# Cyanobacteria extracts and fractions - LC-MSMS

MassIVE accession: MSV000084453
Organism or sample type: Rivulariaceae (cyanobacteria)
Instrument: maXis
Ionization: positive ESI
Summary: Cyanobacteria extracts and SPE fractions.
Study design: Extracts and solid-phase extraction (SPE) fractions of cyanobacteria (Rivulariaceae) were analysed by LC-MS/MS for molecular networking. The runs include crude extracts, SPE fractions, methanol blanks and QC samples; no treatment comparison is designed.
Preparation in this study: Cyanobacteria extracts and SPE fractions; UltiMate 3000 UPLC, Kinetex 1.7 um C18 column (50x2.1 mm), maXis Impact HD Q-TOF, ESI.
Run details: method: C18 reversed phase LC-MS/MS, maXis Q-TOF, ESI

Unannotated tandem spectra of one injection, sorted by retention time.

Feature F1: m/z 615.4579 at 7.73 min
m/z:
304.213,333.192,335.210,336.214,338.221,357.052,359.209,612.434,613.442,615.453
height:
5,5,28,10,4,5,6,11,54,100

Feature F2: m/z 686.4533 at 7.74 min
m/z:
132.072,355.065,356.284,384.285,549.389,643.323,683.414,683.490,684.449,686.452
height:
2,2,2,10,2,2,6,5,6,100

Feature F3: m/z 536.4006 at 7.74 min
m/z:
223.045,225.025,266.983,282.265,284.996,299.049,355.061,433.333,505.345,536.394
height:
48,35,28,18,67,37,100,47,36,37

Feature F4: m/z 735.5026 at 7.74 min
m/z:
150.068,537.344,647.146,649.144,732.427,732.498,732.545,733.465,733.542,735.499
height:
6,3,3,5,3,6,7,4,16,100

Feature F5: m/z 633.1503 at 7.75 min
m/z:
223.045,225.042,299.050,301.045,355.061,356.061,357.058,358.059,361.016,633.150
height:
5,3,3,2,5,4,10,2,2,100

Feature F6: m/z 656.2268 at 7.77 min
m/z:
140.042,223.047,284.995,299.049,355.060,356.060,357.057,371.093,653.473,654.461
height:
42,30,22,20,100,26,20,32,44,37

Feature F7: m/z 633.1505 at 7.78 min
m/z:
223.046,225.041,284.996,286.994,299.050,301.047,355.060,356.061,357.058,633.150
height:
4,2,2,2,3,3,4,4,8,100

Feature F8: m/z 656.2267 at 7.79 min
m/z:
223.045,239.078,281.038,284.997,299.050,355.060,356.061,357.059,359.020,371.091
height:
33,14,16,31,27,100,43,28,19,25

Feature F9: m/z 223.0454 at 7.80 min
m/z:
150.999,169.012,190.980,191.981,192.977,207.013,208.014,208.993,209.993,210.990
height:
6,7,73,9,6,86,13,100,15,7

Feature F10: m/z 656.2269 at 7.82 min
m/z:
223.045,239.078,284.996,299.049,355.061,356.059,357.059,359.019,371.093,467.099
height:
31,19,34,39,100,48,33,23,33,17

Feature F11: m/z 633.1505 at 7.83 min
m/z:
223.046,284.997,286.994,299.051,301.048,355.061,356.062,357.059,358.058,633.150
height:
3,2,2,2,2,3,3,6,2,100

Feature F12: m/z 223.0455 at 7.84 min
m/z:
150.999,169.012,190.981,191.982,196.956,207.013,208.013,208.992,209.992,210.990
height:
6,9,72,10,7,74,11,100,16,7

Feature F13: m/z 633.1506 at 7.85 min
m/z:
223.046,225.039,284.996,299.050,301.045,355.060,356.061,357.059,358.058,633.150
height:
3,2,2,2,2,3,3,6,2,100

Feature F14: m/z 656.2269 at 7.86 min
m/z:
167.032,223.046,225.027,299.048,355.059,356.063,357.063,359.019,371.092,653.471
height:
30,56,24,35,100,67,21,28,63,33

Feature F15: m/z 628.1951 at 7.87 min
m/z:
223.046,225.026,281.037,284.996,299.049,355.060,356.061,357.059,359.019,371.093
height:
49,23,14,35,43,100,35,21,20,19

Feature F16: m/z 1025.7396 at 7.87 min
m/z:
173.130,633.148,634.152,1023.718,1025.740
height:
1,1,1,4,100

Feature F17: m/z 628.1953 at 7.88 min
m/z:
223.046,225.026,281.037,284.996,299.049,355.060,356.062,357.058,359.019,371.093
height:
50,28,16,37,45,100,35,19,25,19

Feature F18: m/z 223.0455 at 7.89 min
m/z:
73.011,169.012,190.981,191.980,196.958,207.012,208.013,208.993,209.993,210.990
height:
7,8,62,8,6,64,12,100,13,8

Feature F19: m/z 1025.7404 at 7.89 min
m/z:
344.782,573.375,595.336,633.144,1021.632,1021.703,1022.743,1023.569,1023.721,1025.741
height:
1,1,1,1,1,1,1,1,15,100

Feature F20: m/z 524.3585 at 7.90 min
m/z:
71.049,95.055,173.131,299.041,301.049,395.220,489.333,521.380,522.362,524.356
height:
2,1,1,1,2,1,1,4,2,100

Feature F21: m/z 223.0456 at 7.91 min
m/z:
169.009,190.980,191.981,192.979,196.956,207.013,208.012,208.993,209.992,210.990
height:
6,59,7,6,6,67,12,100,14,9

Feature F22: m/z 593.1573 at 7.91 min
m/z:
73.012,221.063,239.078,284.997,299.050,355.061,356.058,357.060,590.448,591.454
height:
31,31,55,82,63,100,35,32,33,32

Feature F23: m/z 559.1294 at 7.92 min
m/z:
149.069,173.112,184.864,357.063,374.102,556.411,556.442,557.294,557.411,559.128
height:
4,4,8,9,6,5,6,4,16,100

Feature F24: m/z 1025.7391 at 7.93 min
m/z:
295.123,633.154,634.143,686.445,1021.712,1022.703,1023.582,1023.651,1023.723,1025.737
height:
3,4,5,4,4,5,5,8,57,100

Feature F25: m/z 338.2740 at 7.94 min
m/z:
134.070,135.072,165.954,199.946,266.175,267.182,268.183,282.210,338.274
height:
22,3,1,1,3,5,1,1,100

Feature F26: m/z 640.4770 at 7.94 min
m/z:
413.255,594.468,622.467,623.466,637.148,637.410,637.442,638.141,638.446,640.476
height:
2,2,11,6,10,2,3,6,2,100

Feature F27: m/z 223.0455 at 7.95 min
m/z:
169.014,180.956,189.001,190.981,191.980,194.975,207.013,208.014,208.993,209.993
height:
12,7,10,60,13,7,97,13,100,8

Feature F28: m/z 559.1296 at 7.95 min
m/z:
119.058,123.087,147.093,309.231,357.053,556.396,557.310,557.355,557.409,559.127
height:
5,5,5,7,9,7,5,7,16,100

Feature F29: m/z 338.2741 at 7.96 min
m/z:
106.033,134.069,135.073,165.955,166.963,199.946,266.175,267.183,268.183,338.274
height:
1,34,3,1,1,1,5,6,1,100

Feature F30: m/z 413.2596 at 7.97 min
m/z:
170.982,184.151,188.994,190.001,301.128,302.130,352.350,353.356,411.340,413.259
height:
3,3,27,3,63,8,5,4,36,100
